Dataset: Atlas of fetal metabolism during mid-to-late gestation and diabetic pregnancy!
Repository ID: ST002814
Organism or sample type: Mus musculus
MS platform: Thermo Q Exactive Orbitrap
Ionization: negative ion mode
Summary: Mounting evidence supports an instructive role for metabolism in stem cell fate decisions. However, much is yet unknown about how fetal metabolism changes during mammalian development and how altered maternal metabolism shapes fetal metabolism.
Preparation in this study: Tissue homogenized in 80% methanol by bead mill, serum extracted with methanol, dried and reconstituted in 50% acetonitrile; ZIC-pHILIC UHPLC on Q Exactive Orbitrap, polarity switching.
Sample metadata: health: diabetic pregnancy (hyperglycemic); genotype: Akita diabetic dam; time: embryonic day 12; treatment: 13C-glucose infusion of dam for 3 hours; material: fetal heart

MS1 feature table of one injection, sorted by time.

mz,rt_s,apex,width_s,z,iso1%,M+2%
250.0670,286,4.0e4,26,-,-,-
220.1180,286,4.0e4,41,-,-,-
184.9667,286,3.8e4,22,-,-,-
184.0967,286,3.4e4,38,-,-,-
249.0890,286,2.6e4,38,-,-,-
165.0295,286,2.0e4,32,-,-,-
207.0247,286,1.8e4,13,-,-,-
329.0841,286,1.7e4,16,-,-,-
88.0025,286,1.5e4,19,-,-,-
223.9915,286,1.4e4,16,-,-,-
127.0498,286,1.4e4,32,-,-,-
187.0711,289,1.4e5,29,-,-,-
390.1329,289,1.2e5,38,1,21,-
209.0403,289,6.0e4,22,-,-,-
266.0622,289,5.3e4,22,-,-,-
195.0432,289,5.0e4,26,-,-,-
131.0084,289,3.3e4,26,-,-,-
283.1325,289,2.7e4,19,-,-,-
476.1693,289,2.5e4,88,-,-,-
253.0491,289,2.5e4,22,-,-,-
257.0883,289,2.4e4,32,-,-,-
100.0389,289,2.0e4,111,-,-,-
182.9761,289,2.0e4,48,-,-,-
467.1615,289,1.7e4,19,-,-,-
266.0888,289,1.6e4,13,-,-,-
185.0555,289,1.4e4,19,-,-,-
112.0138,289,1.4e4,19,-,-,-
126.0182,292,1.7e5,25,-,-,-
317.0995,292,9.1e4,32,-,-,-
95.0236,292,7.0e4,28,-,-,-
144.9740,292,6.1e4,79,-,-,-
231.0224,292,5.7e4,16,-,-,-
150.0380,292,4.9e4,22,-,-,-
296.0726,292,4.8e4,19,-,-,-
233.0657,292,3.6e4,26,-,-,-
187.0835,292,2.4e4,35,-,-,-
188.0349,292,2.2e4,13,-,-,-
229.0066,292,2.0e4,13,-,-,-
290.1237,292,1.9e4,22,-,-,-
512.2530,292,1.9e4,19,-,-,-
203.0660,295,9.8e4,25,-,-,-
192.0323,295,5.2e4,22,-,-,-
74.0233,295,5.1e4,22,-,-,-
108.0109,295,3.7e4,19,-,-,-
200.0744,295,3.3e4,22,-,-,-
182.0115,295,2.9e4,28,-,-,-
114.0182,295,2.4e4,136,-,-,-
153.0291,295,2.3e4,47,-,-,-
82.0284,295,1.8e4,19,-,-,-
155.0811,295,1.3e4,19,-,-,-
274.0803,298,1.9e5,38,2,23,-
126.9035,298,1.8e5,22,-,-,-
189.0392,298,1.5e5,19,-,-,-
284.0144,298,1.5e5,12,-,-,-
155.0335,298,1.1e5,28,-,-,-
225.0634,298,5.7e4,16,-,-,-
549.1674,298,5.3e4,38,1,29,-
207.0499,298,4.5e4,22,-,-,-
414.1691,298,3.7e4,15,-,-,-
320.1605,298,3.0e4,15,-,-,-
193.0341,298,2.7e4,43,-,-,-
499.1855,298,2.4e4,32,-,-,-
207.0650,298,2.3e4,54,-,-,-
166.0470,298,2.1e4,35,-,-,-
321.0577,298,2.0e4,25,-,-,-
275.0778,298,1.8e4,32,-,-,-
344.0739,302,2.2e5,16,1,16,-
130.0495,302,1.0e5,31,-,-,-
346.0898,302,8.9e4,16,-,-,-
403.1112,302,6.5e4,12,-,-,-
389.0845,302,6.0e4,16,-,-,-
171.0284,302,4.8e4,53,-,-,-
337.0795,302,4.6e4,12,-,-,-
215.8365,302,4.6e4,22,-,-,-
316.1155,302,4.5e4,22,-,-,-
158.0445,302,4.2e4,31,-,-,-
262.0325,302,3.7e4,13,-,-,-
437.1679,302,3.4e4,12,-,-,-
184.9323,302,3.4e4,434,-,-,-
425.1083,302,3.3e4,12,-,-,-
388.1174,302,3.0e4,31,-,-,-
402.1520,302,2.1e4,13,-,-,-
155.0448,302,2.1e4,34,-,-,-
134.0808,302,1.6e4,25,-,-,-
265.1471,302,1.5e4,31,-,-,-
418.1820,302,1.4e4,35,-,-,-
80.9727,304,1.4e5,9,-,-,-
337.0433,304,9.6e4,31,-,-,-
399.1161,304,8.5e4,28,-,-,-
602.1968,304,6.9e4,12,-,-,-
399.1760,304,6.9e4,15,-,-,-
102.0182,304,6.7e4,37,-,-,-
355.0541,304,6.5e4,16,-,-,-
185.0206,304,3.5e4,28,-,-,-
393.0795,304,2.7e4,25,-,-,-
446.1782,304,2.5e4,19,-,-,-
433.1216,304,2.3e4,12,-,-,-
162.0182,304,2.2e4,47,-,-,-
305.0116,304,2.2e4,22,-,-,-
145.0604,304,2.1e4,25,-,-,-
224.0369,304,2.0e4,34,-,-,-
217.8350,304,1.8e4,15,-,-,-
253.2164,304,1.6e4,19,-,-,-
112.9978,304,1.3e4,19,-,-,-
325.0353,308,1.6e5,19,-,-,-
198.9622,308,1.2e5,19,-,-,-
137.0342,308,1.0e5,31,-,-,-
182.9711,308,8.8e4,351,-,-,-
537.0871,308,6.5e4,25,-,-,-
516.1596,308,5.3e4,15,-,-,-
434.1586,308,5.1e4,28,-,-,-
199.0597,308,4.6e4,31,-,-,-
646.2228,308,3.3e4,12,-,-,-
738.1858,308,2.8e4,12,-,-,-
345.0600,308,2.6e4,34,-,-,-
503.0547,308,2.5e4,31,-,-,-
404.1661,308,2.4e4,38,-,-,-
927.2924,308,2.2e4,12,-,-,-
193.1068,308,2.1e4,229,-,-,-
287.9694,308,1.9e4,19,-,-,-
180.9882,308,1.8e4,98,-,-,-
233.1021,308,1.7e4,63,-,-,-
123.0549,308,1.2e4,28,-,-,-
199.0558,311,1.9e5,27,-,-,-
199.0180,311,1.7e5,25,-,-,-
716.2046,311,1.2e5,19,1,22,-
199.0207,311,1.1e5,40,-,-,-
477.0583,311,1.0e5,31,-,-,-
225.0330,311,8.5e4,37,-,-,-
411.1278,311,7.8e4,40,-,-,-
99.7708,311,6.4e4,25,-,-,-
204.0292,311,4.6e4,40,-,-,-
510.1490,311,4.5e4,27,-,-,-
398.8691,311,4.2e4,19,-,-,-
229.1070,311,3.5e4,50,-,-,-
136.0389,311,3.4e4,37,-,-,-
293.1135,311,2.6e4,28,-,-,-
121.0492,311,2.5e4,22,-,-,-
161.0077,311,2.0e4,27,-,-,-
224.0917,311,1.9e4,44,-,-,-
237.0756,311,1.8e4,37,-,-,-
180.0321,311,1.4e4,19,-,-,-
80.9707,311,1.3e4,16,-,-,-
80.9728,314,2.3e5,25,-,-,-
407.0670,314,1.8e5,25,-,-,-
399.0536,314,1.8e5,27,-,-,-
599.1256,314,1.7e5,22,1,17,-
323.0197,314,1.4e5,25,-,-,-
399.1643,314,1.2e5,19,-,-,-
399.0594,314,1.1e5,27,-,-,-
187.0598,314,1.1e5,40,-,-,-
78.9571,314,7.8e4,31,-,-,-
607.1121,314,5.2e4,22,-,-,-
425.0779,314,4.8e4,27,-,-,-
259.1292,314,4.7e4,63,-,-,-
406.0706,314,4.7e4,27,-,-,-
132.1015,314,4.7e4,28,-,-,-
637.0805,314,4.6e4,25,-,-,-
191.0078,314,3.3e4,28,-,-,-
198.8127,314,3.1e4,25,-,-,-
222.0218,314,3.0e4,40,-,-,-
727.2470,314,2.8e4,19,-,-,-
229.0474,314,2.7e4,25,-,-,-
412.1196,314,2.3e4,31,-,-,-
633.1741,314,2.0e4,120,-,-,-
278.0694,314,2.0e4,25,-,-,-
224.9980,314,1.9e4,13,-,-,-
821.1526,317,1.2e5,19,1,24,-
643.0898,317,9.3e4,34,1,25,-
182.9548,317,8.8e4,89,-,-,-
317.0172,317,6.7e4,13,-,-,-
217.1070,317,6.6e4,34,-,-,-
203.0296,317,6.3e4,22,-,-,-
199.0776,317,6.1e4,28,-,-,-
254.5710,317,5.9e4,31,-,-,-
810.2132,317,5.4e4,25,-,-,-
442.0906,317,5.1e4,31,-,-,-
437.0383,317,4.5e4,34,-,-,-
459.0478,317,3.6e4,19,-,-,-
125.8985,317,2.9e4,37,-,-,-
182.9790,317,2.9e4,212,-,-,-
168.0569,317,2.7e4,101,-,-,-
163.0751,317,2.2e4,73,-,-,-
246.9607,317,2.0e4,139,-,-,-
236.1728,317,1.9e4,219,-,-,-
113.0341,317,1.8e4,72,-,-,-
129.9988,317,1.6e4,66,-,-,-
182.9893,320,9.3e4,31,-,-,-
632.1492,320,8.5e4,37,1,19,-
832.1957,320,8.5e4,28,1,36,-
297.0137,320,8.1e4,40,-,-,-
315.0018,320,7.9e4,18,-,-,-
843.1343,320,7.8e4,22,1,26,-
190.9887,320,7.7e4,22,-,-,-
191.0094,320,7.0e4,28,-,-,-
191.0461,320,6.5e4,28,-,-,-
298.9621,320,6.2e4,37,-,-,-
303.0103,320,4.1e4,44,-,-,-
157.0241,320,3.5e4,34,-,-,-
129.0334,320,3.1e4,34,-,-,-
